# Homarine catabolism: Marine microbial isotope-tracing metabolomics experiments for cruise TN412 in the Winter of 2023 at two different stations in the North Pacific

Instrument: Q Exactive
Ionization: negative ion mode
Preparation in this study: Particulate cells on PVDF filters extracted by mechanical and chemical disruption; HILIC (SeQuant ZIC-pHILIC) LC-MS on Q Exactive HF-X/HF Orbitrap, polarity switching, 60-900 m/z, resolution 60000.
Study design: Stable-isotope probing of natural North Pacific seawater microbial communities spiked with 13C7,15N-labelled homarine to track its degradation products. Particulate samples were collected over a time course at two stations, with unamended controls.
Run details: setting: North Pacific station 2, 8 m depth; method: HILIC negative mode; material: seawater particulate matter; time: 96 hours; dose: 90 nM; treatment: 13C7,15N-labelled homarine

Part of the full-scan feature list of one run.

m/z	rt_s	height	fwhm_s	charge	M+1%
76.987	1395	5.8e5	4	-	-
132.983	1401	8.1e5	146	-	-
74.993	1402	3.3e6	527	-	-
107.024	1409	7.0e5	8	-	-
82.029	1419	7.8e5	28	-	-
61.987	1419	5.7e5	37	-	-
95.024	1425	7.6e5	30	-	-
134.035	1425	7.4e5	14	-	-
61.987	1430	5.7e5	7	-	-
90.970	1431	2.8e6	242	-	-
132.983	1431	5.8e5	6	-	-
132.056	1435	7.6e5	59	-	-
75.008	1435	5.9e5	34	-	-
156.012	1436	5.0e6	459	1	7
107.024	1436	1.2e6	28	-	-
134.035	1436	8.2e5	9	-	-
74.024	1436	7.2e5	17	-	-
97.040	1436	6.4e5	8	-	-
80.964	1436	5.8e5	20	-	-
92.024	1443	1.3e6	22	-	-
111.019	1443	8.4e5	32	-	-
74.024	1443	8.1e5	6	-	-
107.024	1446	1.1e6	4	-	-
75.008	1447	6.9e5	11	-	-
93.008	1447	6.0e5	37	-	-
105.045	1448	6.2e5	26	-	-
92.024	1449	1.3e6	5	-	-
137.035	1449	7.5e5	29	-	-
109.040	1450	4.5e6	55	-	-
136.051	1450	1.6e6	43	1	7
107.024	1450	1.4e6	6	-	-
82.029	1450	1.4e6	41	-	-
125.035	1450	1.1e6	38	-	-
134.035	1450	1.1e6	22	-	-
65.997	1450	1.0e6	33	-	-
99.019	1450	9.7e5	28	-	-
108.019	1450	9.2e5	34	-	-
75.008	1450	8.6e5	5	-	-
113.035	1450	8.5e5	26	-	-
97.040	1450	8.2e5	11	-	-
121.040	1450	7.7e5	37	-	-
96.008	1455	9.3e5	29	-	-
113.035	1455	7.4e5	4	-	-
140.965	1456	1.1e6	14	1	13
156.942	1456	8.4e5	18	-	-
222.915	1457	6.6e5	19	-	-
246.930	1460	1.2e6	19	1	14
180.957	1461	1.6e6	18	1	15
312.902	1462	5.8e5	20	1	27
82.029	1465	1.3e6	29	-	-
303.902	1465	1.1e6	17	-	-
75.008	1465	1.1e6	36	-	-
68.013	1466	5.8e6	44	1	4
76.987	1466	5.8e6	4	-	-
61.996	1466	3.6e6	4	-	-
73.016	1466	2.5e6	4	-	-
65.013	1466	2.0e6	61	-	-
92.024	1466	1.6e6	48	-	-
86.024	1466	1.4e6	72	-	-
74.024	1466	1.4e6	52	-	-
66.009	1466	1.2e6	52	-	-
99.019	1466	1.1e6	34	-	-
96.008	1466	1.0e6	34	-	-
121.040	1466	8.5e5	21	-	-
69.008	1466	8.0e5	39	-	-
81.045	1466	7.9e5	36	-	-
250.920	1466	6.0e5	16	-	-
114.019	1466	6.0e5	44	-	-
108.019	1467	9.7e5	26	-	-
118.040	1467	5.8e5	59	-	-
122.035	1468	2.2e6	78	-	-
389.873	1469	1.1e6	34	-	-
137.035	1469	9.4e5	44	-	-
61.017	1469	6.1e5	8	-	-
61.017	1470	6.0e5	7	-	-
109.040	1472	4.1e6	10	-	-
356.885	1472	1.6e6	16	-	-
442.852	1473	9.0e5	13	2	32
61.001	1474	6.1e5	35	-	-
96.987	1475	3.4e6	40	-	-
813.733	1475	7.7e5	26	-	-
65.997	1479	1.5e6	10	-	-
484.851	1479	3.2e6	31	1	7
537.833	1479	1.1e6	21	-	-
568.834	1479	8.5e5	14	-	-
663.807	1479	7.1e5	25	-	-
580.813	1481	5.8e5	28	-	-
162.959	1482	6.2e7	38	-	-
184.967	1482	4.7e6	38	-	-
272.922	1482	2.8e6	34	-	-
613.800	1482	2.4e6	28	-	-
802.740	1482	2.1e6	22	-	-
229.935	1482	1.7e6	34	-	-
760.752	1482	1.2e6	17	-	-
621.817	1482	1.1e6	18	-	-
719.765	1482	1.0e6	26	-	-
739.761	1482	7.9e5	20	-	-
674.800	1483	8.0e5	18	-	-
109.040	1484	3.9e6	10	-	-
166.957	1485	9.3e6	40	-	-
